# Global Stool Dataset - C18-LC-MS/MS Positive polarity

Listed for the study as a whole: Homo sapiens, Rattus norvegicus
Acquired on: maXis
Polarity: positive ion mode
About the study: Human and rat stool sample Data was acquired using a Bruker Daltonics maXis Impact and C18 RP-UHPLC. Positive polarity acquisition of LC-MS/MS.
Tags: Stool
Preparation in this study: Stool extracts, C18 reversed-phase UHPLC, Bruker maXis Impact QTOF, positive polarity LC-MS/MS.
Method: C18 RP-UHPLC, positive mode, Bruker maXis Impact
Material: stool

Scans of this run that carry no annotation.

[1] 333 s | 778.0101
• [133.0942] 999
• [177.1229] 690
• [221.1515] 208
• [102.0745] 205
• [124.0881] 205
• [155.1080] 180
• [144.0853] 157
• [146.1030] 129
• [166.1007] 102
• [199.1378] 97
• [131.0788] 92
• [168.1163] 74
• [175.1062] 72
• [188.1140] 69

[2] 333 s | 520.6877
• [133.0955] 999
• [102.0754] 529
• [177.1249] 388
• [124.0891] 248
• [146.1036] 135
• [155.1100] 126
• [134.0991] 72
• [131.0789] 54
• [111.0816] 47
• [115.0835] 41
• [178.1284] 40
• [175.1088] 40
• [117.0991] 38
• [221.1531] 38

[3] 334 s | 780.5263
• [133.0955] 999
• [177.1244] 473
• [124.0894] 234
• [102.0748] 228
• [155.1089] 170
• [146.1032] 162
• [221.1532] 138
• [134.0990] 102
• [199.1386] 101
• [144.0871] 101
• [166.1028] 75
• [180.1167] 71
• [175.1079] 68
• [131.0791] 57

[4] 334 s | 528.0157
• [133.0952] 999
• [177.1246] 595
• [102.0752] 458
• [124.0894] 323
• [144.0863] 274
• [146.1033] 188
• [221.1528] 135
• [155.1092] 94
• [393.2370] 90
• [166.1008] 85
• [437.2650] 83
• [525.3259] 83
• [481.2947] 82
• [134.0988] 73

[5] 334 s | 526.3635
• [133.0954] 999
• [177.1245] 563
• [102.0752] 455
• [124.0896] 312
• [146.1043] 238
• [144.0864] 176
• [221.1524] 149
• [166.1012] 108
• [393.2385] 98
• [481.3002] 92
• [155.1091] 82
• [437.2675] 76
• [168.1161] 76
• [178.1270] 68

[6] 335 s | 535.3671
• [133.0964] 999
• [102.0760] 500
• [177.1255] 419
• [124.0906] 292
• [146.1051] 193
• [155.1110] 151
• [134.0990] 70
• [221.1545] 54
• [111.0811] 51
• [144.0873] 43
• [178.1293] 41
• [131.0806] 39
• [117.1010] 39
• [115.0840] 38

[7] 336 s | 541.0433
• [133.0964] 999
• [177.1255] 582
• [102.0760] 411
• [124.0906] 294
• [144.0879] 197
• [146.1048] 187
• [166.1019] 127
• [155.1112] 115
• [221.1557] 112
• [393.2401] 73
• [437.2699] 72
• [168.1192] 69
• [349.2113] 68
• [481.3010] 64

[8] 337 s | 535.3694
• [133.0967] 999
• [102.0763] 530
• [177.1260] 529
• [124.0904] 324
• [146.1051] 215
• [155.1108] 150
• [221.1559] 74
• [131.0784] 70
• [134.0997] 58
• [111.0826] 52
• [175.1109] 50
• [180.1151] 48
• [113.0700] 40
• [168.1181] 40

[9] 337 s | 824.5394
• [824.5363] 999
• [133.0967] 769
• [177.1259] 618
• [124.0908] 195
• [144.0881] 186
• [221.1558] 182
• [166.1023] 180
• [155.1112] 175
• [102.0761] 163
• [146.1060] 141
• [188.1173] 134
• [175.1095] 92
• [822.0339] 87
• [199.1413] 73

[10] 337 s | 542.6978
• [133.0963] 999
• [177.1258] 657
• [102.0759] 524
• [124.0905] 325
• [146.1055] 293
• [144.0881] 243
• [155.1115] 146
• [481.3014] 116
• [221.1560] 114
• [168.1182] 107
• [437.2736] 102
• [166.1017] 102
• [180.1159] 98
• [525.3209] 83

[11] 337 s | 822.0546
• [133.0965] 999
• [177.1260] 704
• [102.0758] 225
• [155.1118] 220
• [146.1057] 210
• [144.0873] 181
• [221.1561] 166
• [166.1029] 160
• [124.0910] 136
• [199.1409] 102
• [188.1183] 99
• [175.1113] 85
• [131.0811] 80
• [134.1007] 72

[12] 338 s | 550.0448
• [133.0965] 999
• [102.0757] 494
• [177.1260] 351
• [124.0906] 323
• [146.1050] 146
• [155.1108] 132
• [134.1001] 71
• [111.0819] 52
• [117.1006] 48
• [221.1555] 47
• [178.1304] 42
• [131.0802] 41
• [175.1089] 40
• [144.0881] 40

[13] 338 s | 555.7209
• [133.0965] 999
• [177.1259] 589
• [102.0758] 358
• [124.0903] 270
• [144.0878] 227
• [146.1046] 215
• [155.1106] 150
• [221.1540] 148
• [166.1022] 122
• [134.0998] 111
• [393.2407] 93
• [180.1158] 82
• [175.1100] 70
• [168.1185] 70

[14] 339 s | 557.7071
• [133.0965] 999
• [177.1259] 608
• [102.0760] 425
• [144.0876] 306
• [124.0903] 306
• [146.1042] 224
• [155.1113] 181
• [221.1561] 170
• [166.1025] 169
• [180.1161] 115
• [525.3333] 79
• [168.1196] 77
• [437.2703] 76
• [131.0811] 76

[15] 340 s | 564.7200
• [133.0964] 999
• [102.0757] 560
• [177.1252] 442
• [124.0898] 383
• [155.1098] 171
• [146.1044] 151
• [221.1552] 78
• [111.0812] 66
• [134.0991] 64
• [175.1079] 59
• [168.1184] 51
• [144.0877] 48
• [178.1290] 46
• [131.0797] 41

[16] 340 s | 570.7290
• [133.0959] 999
• [177.1251] 696
• [102.0756] 455
• [124.0897] 343
• [144.0870] 263
• [146.1039] 253
• [221.1536] 178
• [155.1103] 153
• [166.1017] 151
• [134.0994] 93
• [437.2693] 90
• [481.2957] 84
• [168.1186] 84
• [525.3294] 84

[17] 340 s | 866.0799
• [133.0958] 999
• [177.1249] 835
• [144.0881] 544
• [166.1022] 459
• [188.1164] 252
• [221.1548] 247
• [210.1304] 171
• [232.1460] 159
• [265.1845] 137
• [155.1088] 127
• [175.1080] 98
• [131.0810] 90
• [254.1601] 89
• [134.1003] 87

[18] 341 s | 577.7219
• [133.0960] 999
• [177.1257] 549
• [102.0760] 389
• [124.0899] 249
• [146.1042] 190
• [155.1109] 184
• [144.0874] 131
• [166.1024] 108
• [221.1548] 101
• [134.0986] 58
• [168.1173] 58
• [131.0792] 58
• [178.1283] 51
• [188.1171] 50

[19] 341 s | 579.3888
• [133.0947] 999
• [177.1235] 536
• [102.0745] 500
• [124.0885] 373
• [146.1030] 204
• [155.1087] 180
• [144.0867] 78
• [221.1516] 75
• [117.0988] 68
• [134.0985] 67
• [168.1167] 58
• [131.0788] 52
• [166.0998] 48
• [175.1066] 47

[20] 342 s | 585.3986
• [133.0945] 999
• [177.1230] 644
• [102.0743] 408
• [124.0881] 290
• [144.0857] 269
• [146.1026] 218
• [221.1526] 189
• [155.1082] 185
• [166.1004] 137
• [134.0977] 81
• [168.1165] 71
• [481.2948] 66
• [349.2057] 61
• [178.1266] 61

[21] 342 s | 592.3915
• [133.0944] 999
• [470.2946] 866
• [144.0862] 764
• [177.1233] 723
• [345.2021] 450
• [166.1005] 415
• [221.1526] 279
• [188.1137] 183
• [124.0886] 154
• [102.0749] 152
• [155.1083] 152
• [471.2985] 144
• [146.1024] 125
• [210.1289] 123

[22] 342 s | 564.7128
• [133.0936] 999
• [315.1919] 647
• [177.1225] 634
• [102.0742] 482
• [422.2732] 425
• [124.0886] 368
• [423.2745] 238
• [155.1084] 211
• [412.2849] 203
• [441.2901] 198
• [221.1515] 169
• [144.0876] 148
• [146.1025] 146
• [316.1941] 132

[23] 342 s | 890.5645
• [890.5675] 999
• [133.0941] 312
• [177.1228] 246
• [144.0855] 216
• [166.0999] 144
• [188.1152] 101
• [888.0731] 97
• [221.1518] 79
• [888.5729] 67
• [210.1283] 65
• [155.1097] 36
• [124.0877] 35
• [265.1798] 34
• [157.0943] 34

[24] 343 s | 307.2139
• [182.1251] 999
• [122.1019] 723
• [247.1898] 178
• [164.1130] 149
• [183.1267] 96
• [123.1052] 68
• [126.0962] 59
• [108.0847] 49
• [136.1173] 47
• [248.1918] 33

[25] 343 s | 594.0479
• [133.0910] 999
• [177.1187] 481
• [102.0717] 477
• [470.2829] 471
• [300.1935] 426
• [124.0853] 381
• [345.1940] 334
• [299.1862] 239
• [146.0986] 234
• [155.1042] 199
• [471.2865] 162
• [425.2823] 142
• [301.1974] 122
• [221.1451] 90

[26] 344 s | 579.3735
• [133.0911] 999
• [102.0714] 437
• [177.1185] 435
• [124.0852] 326
• [146.0988] 221
• [155.1032] 176
• [134.0947] 107
• [180.1086] 103
• [175.1020] 92
• [166.0943] 89
• [144.0803] 77
• [221.1463] 75
• [117.0965] 73
• [168.1099] 71

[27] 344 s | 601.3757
• [133.0907] 999
• [177.1181] 692
• [124.0851] 329
• [102.0712] 320
• [144.0819] 317
• [166.0959] 202
• [221.1458] 195
• [146.0985] 187
• [155.1042] 176
• [393.2228] 87
• [175.1028] 86
• [437.2493] 79
• [134.0938] 76
• [168.1138] 74

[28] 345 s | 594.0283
• [470.2663] 999
• [345.1810] 714
• [133.0855] 649
• [300.1825] 611
• [124.0804] 370
• [102.0675] 341
• [177.1121] 292
• [299.1757] 246
• [471.2692] 234
• [425.2659] 152
• [346.1842] 150
• [301.1868] 150
• [146.0939] 145
• [155.0983] 127

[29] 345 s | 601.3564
• [133.0860] 999
• [177.1112] 486
• [144.0761] 351
• [102.0677] 307
• [124.0802] 215
• [221.1367] 208
• [166.0889] 172
• [146.0932] 163
• [155.0988] 154
• [168.1051] 152
• [180.1021] 108
• [437.2345] 102
• [188.1051] 92
• [393.2144] 90

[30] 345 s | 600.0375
• [133.0863] 999
• [177.1117] 629
• [124.0800] 547
• [102.0674] 448
• [144.0759] 394
• [146.0932] 349
• [221.1372] 245
• [166.0878] 232
• [155.0993] 215
• [597.3563] 191
• [134.0904] 173
• [168.1062] 173
• [471.2681] 148
• [180.1022] 138
